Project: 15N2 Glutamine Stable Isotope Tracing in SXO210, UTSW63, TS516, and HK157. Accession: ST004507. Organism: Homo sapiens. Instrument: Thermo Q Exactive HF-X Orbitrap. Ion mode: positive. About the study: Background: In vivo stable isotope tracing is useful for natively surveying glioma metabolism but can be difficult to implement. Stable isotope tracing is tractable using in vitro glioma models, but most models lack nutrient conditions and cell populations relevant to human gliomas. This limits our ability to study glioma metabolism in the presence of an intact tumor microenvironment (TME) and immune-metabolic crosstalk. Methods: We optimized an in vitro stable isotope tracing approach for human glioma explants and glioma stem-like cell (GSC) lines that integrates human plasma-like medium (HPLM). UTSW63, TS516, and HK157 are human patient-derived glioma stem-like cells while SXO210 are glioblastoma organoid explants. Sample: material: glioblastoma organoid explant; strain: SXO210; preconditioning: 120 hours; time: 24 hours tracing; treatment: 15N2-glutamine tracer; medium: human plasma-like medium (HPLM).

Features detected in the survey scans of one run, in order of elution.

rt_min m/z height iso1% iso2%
3.60 318.300 8.3e4 - -
3.62 227.134 3.0e5 - -
3.62 228.628 2.3e5 - -
3.62 388.226 2.2e5 - -
3.62 213.107 1.4e5 - -
3.62 313.176 1.2e5 - -
3.62 81.988 1.1e5 - -
3.62 194.084 9.7e4 - -
3.64 402.232 3.2e5 - -
3.64 526.313 3.1e5 - -
3.64 227.111 2.2e5 - -
3.64 358.258 1.4e5 - -
3.64 84.081 1.3e5 - -
3.64 707.541 1.3e5 - -
3.64 272.150 8.8e4 - -
3.66 225.195 3.8e5 - -
3.66 212.089 1.8e5 - -
3.66 290.268 1.2e5 - -
3.66 602.446 8.2e4 - -
3.66 380.173 7.6e4 - -
3.68 227.129 1.1e6 - -
3.68 227.138 2.4e5 - -
3.68 212.153 1.4e5 - -
3.68 257.149 1.4e5 - -
3.68 208.108 1.1e5 - -
3.68 767.541 8.5e4 - -
3.68 227.563 8.3e4 - -
3.68 498.399 8.1e4 - -
3.70 227.105 1.8e5 - -
3.70 227.145 1.6e5 - -
3.70 81.070 1.2e5 - -
3.70 382.166 8.1e4 - -
3.70 453.376 6.2e4 - -
3.70 188.092 5.9e4 - -
3.71 346.331 2.9e5 - -
3.71 456.249 1.2e5 - -
3.71 558.421 1.1e5 - -
3.71 252.049 8.6e4 - -
3.73 109.101 1.2e5 - -
3.73 213.094 1.1e5 - -
